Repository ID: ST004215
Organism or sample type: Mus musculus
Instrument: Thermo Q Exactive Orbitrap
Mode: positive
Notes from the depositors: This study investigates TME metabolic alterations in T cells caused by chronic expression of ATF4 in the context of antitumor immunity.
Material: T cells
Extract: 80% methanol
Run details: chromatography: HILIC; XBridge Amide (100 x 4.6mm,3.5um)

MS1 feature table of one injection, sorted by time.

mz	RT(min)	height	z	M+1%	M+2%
197.092	1.82	4.8e4	-	-	-
97.040	1.85	2.6e5	-	-	-
163.133	1.85	9.6e4	-	-	-
128.107	1.85	6.9e4	-	-	-
132.114	1.85	6.2e4	-	-	-
132.126	1.85	4.9e4	-	-	-
191.081	1.85	4.4e4	-	-	-
133.110	1.85	3.4e4	-	-	-
82.065	1.85	3.0e4	-	-	-
162.091	1.85	2.6e4	-	-	-
229.118	1.88	3.1e4	-	-	-
96.081	1.88	2.8e4	-	-	-
167.101	1.88	2.7e4	-	-	-
185.092	1.91	1.1e5	-	-	-
153.066	1.91	5.2e4	-	-	-
233.078	1.91	3.5e4	-	-	-
98.060	1.91	3.3e4	-	-	-
183.091	1.91	3.3e4	-	-	-
174.103	1.91	3.0e4	-	-	-
209.092	1.94	1.6e5	-	-	-
144.065	1.94	8.2e4	-	-	-
132.061	1.94	5.0e4	-	-	-
165.066	1.94	2.8e4	-	-	-
129.074	1.96	4.6e4	-	-	-
118.101	1.96	4.2e4	-	-	-
210.160	1.96	3.8e4	-	-	-
146.092	1.96	2.8e4	-	-	-
187.086	1.96	2.7e4	-	-	-
215.175	1.96	2.5e4	-	-	-
83.069	1.96	2.4e4	-	-	-
89.071	1.99	4.5e5	-	-	-
103.123	1.99	1.7e5	-	-	-
129.066	1.99	1.6e5	-	-	-
131.129	1.99	1.5e5	-	-	-
152.118	1.99	9.7e4	-	-	-
171.076	1.99	3.6e4	-	-	-
172.108	1.99	3.3e4	-	-	-
127.098	1.99	2.7e4	-	-	-
140.070	1.99	2.7e4	-	-	-
103.086	1.99	2.5e4	-	-	-
